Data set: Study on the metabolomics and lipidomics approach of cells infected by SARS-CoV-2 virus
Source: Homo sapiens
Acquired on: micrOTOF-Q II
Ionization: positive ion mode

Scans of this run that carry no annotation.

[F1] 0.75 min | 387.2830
{mz 387.288 intens 100 | mz 109.064 intens 37 | mz 271.216 intens 22 | mz 97.059 intens 20 | mz 111.035 intens 15 | mz 110.070 intens 15 | mz 107.076 intens 14 | mz 119.079 intens 12 | mz 378.363 intens 12 | mz 147.061 intens 12}

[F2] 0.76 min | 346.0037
{mz 302.014 intens 100 | mz 112.099 intens 38 | mz 259.075 intens 33 | mz 97.070 intens 23 | mz 97.970 intens 22 | mz 300.986 intens 20 | mz 258.043 intens 17 | mz 132.944 intens 16 | mz 157.036 intens 15 | mz 115.975 intens 14}

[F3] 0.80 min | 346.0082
{mz 303.011 intens 100 | mz 97.070 intens 62 | mz 302.018 intens 61 | mz 111.974 intens 43 | mz 130.962 intens 42 | mz 163.993 intens 36 | mz 258.027 intens 35 | mz 113.953 intens 33 | mz 112.102 intens 30 | mz 297.904 intens 28}

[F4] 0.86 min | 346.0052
{mz 112.096 intens 100 | mz 302.024 intens 84 | mz 111.095 intens 36 | mz 303.035 intens 20 | mz 133.998 intens 19 | mz 100.093 intens 19 | mz 115.977 intens 19 | mz 259.027 intens 18 | mz 138.984 intens 15 | mz 258.035 intens 14}

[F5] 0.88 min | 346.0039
{mz 302.028 intens 100 | mz 258.022 intens 62 | mz 112.096 intens 35 | mz 116.067 intens 28 | mz 205.221 intens 28 | mz 301.208 intens 27 | mz 116.950 intens 26 | mz 97.960 intens 25 | mz 98.075 intens 25 | mz 135.967 intens 20}

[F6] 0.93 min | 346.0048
{mz 302.014 intens 100 | mz 112.100 intens 54 | mz 132.984 intens 23 | mz 258.042 intens 22 | mz 311.908 intens 21 | mz 117.953 intens 20 | mz 97.071 intens 17 | mz 94.067 intens 15 | mz 130.965 intens 15 | mz 313.146 intens 14}

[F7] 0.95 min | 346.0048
{mz 302.027 intens 100 | mz 111.087 intens 67 | mz 102.050 intens 51 | mz 258.030 intens 35 | mz 112.115 intens 34 | mz 145.982 intens 28 | mz 97.075 intens 26 | mz 133.983 intens 22 | mz 259.026 intens 20 | mz 303.026 intens 17}

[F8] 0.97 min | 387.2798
{mz 97.059 intens 100 | mz 98.065 intens 72 | mz 355.005 intens 70 | mz 271.215 intens 48 | mz 109.062 intens 37 | mz 107.079 intens 36 | mz 111.043 intens 34 | mz 312.885 intens 30 | mz 253.186 intens 27 | mz 114.973 intens 26}

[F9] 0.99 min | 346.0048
{mz 302.014 intens 100 | mz 112.094 intens 77 | mz 97.066 intens 44 | mz 303.022 intens 35 | mz 99.075 intens 26 | mz 96.982 intens 17 | mz 98.086 intens 15 | mz 118.941 intens 14 | mz 111.091 intens 11 | mz 127.972 intens 10}

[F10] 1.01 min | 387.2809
{mz 105.060 intens 100 | mz 97.058 intens 66 | mz 109.062 intens 62 | mz 355.010 intens 58 | mz 120.112 intens 56 | mz 131.087 intens 54 | mz 101.061 intens 53 | mz 289.210 intens 51 | mz 271.213 intens 48 | mz 249.781 intens 34}

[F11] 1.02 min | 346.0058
{mz 302.035 intens 100 | mz 111.096 intens 78 | mz 112.101 intens 57 | mz 300.034 intens 35 | mz 153.998 intens 31 | mz 97.069 intens 30 | mz 302.997 intens 28 | mz 91.952 intens 28 | mz 99.090 intens 27 | mz 289.829 intens 26}

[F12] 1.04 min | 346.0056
{mz 302.012 intens 100 | mz 97.069 intens 28 | mz 171.020 intens 23 | mz 99.089 intens 18 | mz 174.002 intens 16 | mz 111.085 intens 15 | mz 305.022 intens 14 | mz 136.063 intens 13 | mz 113.960 intens 12 | mz 302.152 intens 10}

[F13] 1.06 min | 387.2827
{mz 387.287 intens 100 | mz 97.057 intens 45 | mz 271.201 intens 18 | mz 111.039 intens 10 | mz 109.064 intens 9 | mz 106.072 intens 9 | mz 98.058 intens 9 | mz 120.083 intens 8 | mz 343.271 intens 8 | mz 101.058 intens 8}

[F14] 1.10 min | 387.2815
{mz 370.936 intens 100 | mz 217.010 intens 85 | mz 97.058 intens 64 | mz 298.027 intens 62 | mz 310.933 intens 62 | mz 119.090 intens 56 | mz 355.061 intens 55 | mz 361.332 intens 50 | mz 124.956 intens 38 | mz 133.097 intens 38}

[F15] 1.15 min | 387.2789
{mz 329.164 intens 100 | mz 109.059 intens 79 | mz 272.190 intens 73 | mz 318.939 intens 73 | mz 287.153 intens 70 | mz 299.031 intens 70 | mz 133.102 intens 67 | mz 352.913 intens 64 | mz 280.013 intens 60 | mz 322.940 intens 60}

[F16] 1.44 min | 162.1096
{mz 102.091 intens 100 | mz 103.037 intens 35 | mz 104.039 intens 24 | mz 131.010 intens 19}

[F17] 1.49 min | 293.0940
{mz 132.067 intens 100 | mz 160.062 intens 93 | mz 293.091 intens 64 | mz 114.064 intens 58 | mz 161.065 intens 16 | mz 88.045 intens 16 | mz 115.059 intens 13 | mz 247.098 intens 12 | mz 86.063 intens 10 | mz 98.972 intens 8}

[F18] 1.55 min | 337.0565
{mz 337.060 intens 100 | mz 279.057 intens 11 | mz 315.069 intens 2 | mz 98.970 intens 2 | mz 132.002 intens 2 | mz 317.232 intens 1 | mz 293.073 intens 1 | mz 314.968 intens 1 | mz 146.026 intens 1 | mz 297.004 intens 1}

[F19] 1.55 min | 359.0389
{mz 359.042 intens 100 | mz 269.051 intens 14 | mz 268.046 intens 4 | mz 267.038 intens 4 | mz 313.040 intens 4 | mz 315.042 intens 4 | mz 265.002 intens 3 | mz 318.058 intens 3 | mz 256.030 intens 3 | mz 301.033 intens 3}

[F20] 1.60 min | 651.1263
{mz 315.078 intens 100 | mz 359.041 intens 60 | mz 651.129 intens 21 | mz 301.042 intens 9 | mz 316.077 intens 8 | mz 269.058 intens 7 | mz 360.053 intens 6 | mz 381.019 intens 5 | mz 317.078 intens 4 | mz 403.002 intens 4}

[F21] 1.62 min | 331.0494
{mz 331.053 intens 100 | mz 287.050 intens 12 | mz 305.071 intens 8 | mz 269.048 intens 7 | mz 116.921 intens 5 | mz 251.050 intens 5 | mz 108.015 intens 4 | mz 314.137 intens 2 | mz 320.762 intens 1 | mz 290.042 intens 1}

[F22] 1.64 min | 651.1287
{mz 315.079 intens 100 | mz 359.045 intens 52 | mz 651.130 intens 30 | mz 316.085 intens 9 | mz 360.040 intens 8 | mz 269.059 intens 7 | mz 472.974 intens 5 | mz 301.042 intens 5 | mz 381.020 intens 4 | mz 337.068 intens 4}

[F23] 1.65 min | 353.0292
{mz 353.032 intens 100 | mz 295.002 intens 5 | mz 295.154 intens 4 | mz 329.341 intens 4 | mz 263.036 intens 4 | mz 296.038 intens 3 | mz 310.017 intens 2 | mz 351.306 intens 1 | mz 335.016 intens 1}

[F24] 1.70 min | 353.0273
{mz 98.972 intens 100 | mz 329.320 intens 80 | mz 308.986 intens 65 | mz 143.088 intens 57 | mz 295.030 intens 54 | mz 102.049 intens 51 | mz 154.901 intens 47 | mz 323.975 intens 43 | mz 123.983 intens 42 | mz 351.012 intens 39}

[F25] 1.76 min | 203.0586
{mz 102.088 intens 100 | mz 113.019 intens 19 | mz 98.062 intens 15 | mz 127.028 intens 14 | mz 112.912 intens 12 | mz 107.081 intens 5}

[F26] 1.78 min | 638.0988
{mz 293.099 intens 100 | mz 132.066 intens 15 | mz 348.068 intens 14 | mz 294.101 intens 8 | mz 114.051 intens 5 | mz 349.064 intens 4 | mz 337.053 intens 4 | mz 315.076 intens 4 | mz 548.026 intens 4 | mz 359.029 intens 3}

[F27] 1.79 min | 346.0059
{mz 302.019 intens 100 | mz 112.097 intens 65 | mz 111.088 intens 55 | mz 99.089 intens 29 | mz 299.999 intens 22 | mz 117.950 intens 21 | mz 94.063 intens 17 | mz 63.892 intens 13 | mz 113.966 intens 13 | mz 114.966 intens 13}

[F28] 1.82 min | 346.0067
{mz 302.021 intens 100 | mz 112.093 intens 61 | mz 258.031 intens 44 | mz 113.089 intens 42 | mz 303.028 intens 34 | mz 97.070 intens 29 | mz 101.976 intens 23 | mz 125.057 intens 22 | mz 99.082 intens 21 | mz 171.030 intens 21}

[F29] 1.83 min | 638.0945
{mz 293.098 intens 100 | mz 132.063 intens 12 | mz 294.097 intens 12 | mz 160.063 intens 3}

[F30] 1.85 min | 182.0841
{mz 91.050 intens 100 | mz 119.048 intens 73 | mz 107.045 intens 59 | mz 95.047 intens 57 | mz 123.040 intens 50 | mz 136.074 intens 28 | mz 137.078 intens 25 | mz 92.056 intens 15 | mz 124.042 intens 10 | mz 147.044 intens 9}

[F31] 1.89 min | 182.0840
{mz 107.047 intens 100 | mz 123.039 intens 89 | mz 91.048 intens 86 | mz 136.069 intens 56 | mz 119.042 intens 43 | mz 95.046 intens 19 | mz 118.062 intens 16 | mz 135.065 intens 14 | mz 92.058 intens 13 | mz 137.066 intens 12}

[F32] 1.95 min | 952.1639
{mz 315.074 intens 100 | mz 316.088 intens 35 | mz 662.115 intens 26 | mz 317.080 intens 21 | mz 293.095 intens 21 | mz 607.143 intens 15 | mz 661.104 intens 13 | mz 405.811 intens 12 | mz 663.089 intens 11 | mz 353.029 intens 11}

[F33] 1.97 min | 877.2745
{mz 293.102 intens 100 | mz 294.111 intens 61 | mz 315.055 intens 15 | mz 353.019 intens 14 | mz 295.113 intens 12 | mz 863.716 intens 10 | mz 159.083 intens 10 | mz 160.081 intens 8 | mz 292.858 intens 8 | mz 436.732 intens 7}

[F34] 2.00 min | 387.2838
{mz 271.197 intens 100 | mz 97.062 intens 85 | mz 110.063 intens 76 | mz 109.094 intens 71 | mz 129.060 intens 67 | mz 282.068 intens 60 | mz 303.018 intens 56 | mz 123.084 intens 49 | mz 323.985 intens 46 | mz 99.085 intens 41}

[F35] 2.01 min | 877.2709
{mz 293.105 intens 100 | mz 294.099 intens 90 | mz 295.113 intens 70 | mz 132.063 intens 38 | mz 296.118 intens 28 | mz 682.051 intens 26 | mz 662.031 intens 21 | mz 779.190 intens 19 | mz 740.364 intens 17 | mz 359.025 intens 15}

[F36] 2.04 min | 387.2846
{mz 302.023 intens 100 | mz 97.061 intens 84 | mz 112.092 intens 45 | mz 117.063 intens 38 | mz 374.910 intens 23 | mz 271.291 intens 21 | mz 329.856 intens 21 | mz 270.969 intens 13 | mz 341.241 intens 10 | mz 129.876 intens 9}

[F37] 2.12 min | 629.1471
{mz 337.064 intens 100 | mz 315.075 intens 73 | mz 293.091 intens 39 | mz 132.060 intens 27 | mz 294.101 intens 25 | mz 520.055 intens 22 | mz 236.034 intens 21 | mz 347.022 intens 17 | mz 626.260 intens 16 | mz 146.007 intens 15}

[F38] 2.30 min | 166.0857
{mz 120.079 intens 100 | mz 103.051 intens 85 | mz 121.085 intens 18 | mz 104.049 intens 11 | mz 91.048 intens 11 | mz 102.039 intens 7 | mz 93.064 intens 6 | mz 107.056 intens 6 | mz 118.065 intens 3}

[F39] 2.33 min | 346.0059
{mz 112.095 intens 100 | mz 302.021 intens 94 | mz 258.027 intens 59 | mz 111.094 intens 39 | mz 97.073 intens 39 | mz 303.016 intens 37 | mz 98.077 intens 20 | mz 101.960 intens 18 | mz 113.101 intens 13 | mz 310.142 intens 12}

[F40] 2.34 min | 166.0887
{mz 120.078 intens 100 | mz 103.051 intens 64 | mz 104.053 intens 16 | mz 121.084 intens 14 | mz 91.050 intens 12 | mz 102.042 intens 7 | mz 93.064 intens 5 | mz 108.051 intens 4}

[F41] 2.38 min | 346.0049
{mz 302.017 intens 100 | mz 112.100 intens 74 | mz 303.022 intens 62 | mz 97.071 intens 44 | mz 258.034 intens 27 | mz 114.105 intens 20 | mz 111.088 intens 19 | mz 112.986 intens 16 | mz 99.086 intens 16 | mz 98.084 intens 12}

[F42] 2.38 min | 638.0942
{mz 293.098 intens 100 | mz 294.102 intens 19 | mz 160.061 intens 11 | mz 132.062 intens 6 | mz 114.057 intens 4 | mz 116.066 intens 4}

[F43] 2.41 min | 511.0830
{mz 346.020 intens 100 | mz 302.014 intens 50 | mz 120.082 intens 43 | mz 303.016 intens 28 | mz 347.030 intens 21 | mz 103.066 intens 21 | mz 93.036 intens 19 | mz 347.169 intens 19 | mz 140.029 intens 18 | mz 105.066 intens 17}

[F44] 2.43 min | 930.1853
{mz 640.114 intens 100 | mz 294.087 intens 60 | mz 293.100 intens 59 | mz 639.106 intens 42 | mz 349.003 intens 36 | mz 542.762 intens 27 | mz 641.102 intens 23 | mz 636.410 intens 21 | mz 652.134 intens 19 | mz 782.073 intens 18}

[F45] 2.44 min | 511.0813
{mz 346.007 intens 100 | mz 302.020 intens 63 | mz 120.083 intens 25 | mz 293.089 intens 22 | mz 118.089 intens 15 | mz 112.097 intens 14 | mz 149.958 intens 14 | mz 489.265 intens 13 | mz 384.964 intens 13 | mz 303.017 intens 13}

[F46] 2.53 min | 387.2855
{mz 387.288 intens 100 | mz 109.057 intens 45 | mz 271.198 intens 26 | mz 347.022 intens 24 | mz 272.201 intens 20 | mz 302.009 intens 18 | mz 99.073 intens 17 | mz 105.085 intens 16 | mz 323.179 intens 15 | mz 97.056 intens 14}

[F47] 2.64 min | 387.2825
{mz 387.286 intens 100 | mz 109.067 intens 55 | mz 97.062 intens 25 | mz 341.981 intens 15 | mz 179.061 intens 13 | mz 98.065 intens 12 | mz 105.077 intens 10 | mz 385.315 intens 10 | mz 385.175 intens 7 | mz 109.877 intens 5}

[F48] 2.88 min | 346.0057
{mz 112.096 intens 100 | mz 302.017 intens 85 | mz 303.026 intens 44 | mz 97.074 intens 27 | mz 258.036 intens 26 | mz 111.086 intens 20 | mz 346.005 intens 12 | mz 97.968 intens 10 | mz 99.090 intens 10 | mz 116.960 intens 7}

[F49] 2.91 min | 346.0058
{mz 302.021 intens 100 | mz 112.098 intens 95 | mz 111.091 intens 32 | mz 258.036 intens 23 | mz 97.072 intens 19 | mz 303.021 intens 12 | mz 99.089 intens 12 | mz 127.979 intens 7 | mz 115.986 intens 7 | mz 169.988 intens 6}

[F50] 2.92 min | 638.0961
{mz 293.098 intens 100 | mz 132.062 intens 16 | mz 347.015 intens 13 | mz 294.098 intens 10 | mz 114.054 intens 6 | mz 348.015 intens 4 | mz 346.005 intens 3 | mz 345.034 intens 3 | mz 349.042 intens 3}

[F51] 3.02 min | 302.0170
{mz 57.343 intens 100 | mz 259.483 intens 47 | mz 110.071 intens 25 | mz 82.126 intens 19 | mz 139.220 intens 11 | mz 228.473 intens 8 | mz 63.919 intens 7 | mz 262.726 intens 5}

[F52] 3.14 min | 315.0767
{mz 315.081 intens 100 | mz 257.064 intens 4 | mz 159.064 intens 4 | mz 256.060 intens 4 | mz 207.954 intens 3 | mz 291.330 intens 2 | mz 100.935 intens 2}

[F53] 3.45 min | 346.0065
{mz 302.021 intens 100 | mz 112.097 intens 82 | mz 99.084 intens 22 | mz 111.084 intens 22 | mz 258.027 intens 21 | mz 303.014 intens 14 | mz 114.972 intens 14 | mz 97.072 intens 13 | mz 145.981 intens 10 | mz 98.078 intens 10}

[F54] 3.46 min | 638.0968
{mz 293.098 intens 100 | mz 294.100 intens 21 | mz 347.007 intens 13 | mz 114.053 intens 12 | mz 132.066 intens 12 | mz 160.059 intens 7 | mz 115.059 intens 4}

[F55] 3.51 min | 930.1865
{mz 293.089 intens 100 | mz 639.105 intens 73 | mz 294.106 intens 62 | mz 638.133 intens 45 | mz 698.013 intens 40 | mz 640.105 intens 37 | mz 331.034 intens 36 | mz 641.106 intens 34 | mz 348.005 intens 26 | mz 488.929 intens 25}

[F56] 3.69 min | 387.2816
{mz 387.285 intens 100 | mz 105.068 intens 39 | mz 271.196 intens 22 | mz 97.066 intens 19 | mz 98.066 intens 19 | mz 302.016 intens 17 | mz 107.085 intens 16 | mz 272.194 intens 15 | mz 109.068 intens 15 | mz 346.230 intens 9}

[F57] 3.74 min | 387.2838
{mz 387.288 intens 100 | mz 109.066 intens 29 | mz 107.110 intens 21 | mz 97.058 intens 18 | mz 271.211 intens 16 | mz 272.208 intens 15 | mz 91.048 intens 14 | mz 121.063 intens 13 | mz 290.216 intens 13 | mz 119.973 intens 13}

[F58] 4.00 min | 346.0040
{mz 302.018 intens 100 | mz 112.098 intens 61 | mz 111.089 intens 28 | mz 346.003 intens 19 | mz 303.025 intens 14 | mz 259.034 intens 13 | mz 258.042 intens 11 | mz 97.073 intens 9 | mz 111.973 intens 9 | mz 118.995 intens 7}

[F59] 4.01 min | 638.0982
{mz 293.096 intens 100 | mz 132.060 intens 23 | mz 347.020 intens 19 | mz 294.098 intens 15 | mz 160.061 intens 7 | mz 114.051 intens 5 | mz 113.102 intens 3}

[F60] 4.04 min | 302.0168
{mz 102.034 intens 100 | mz 103.100 intens 89 | mz 102.089 intens 74 | mz 104.090 intens 38}
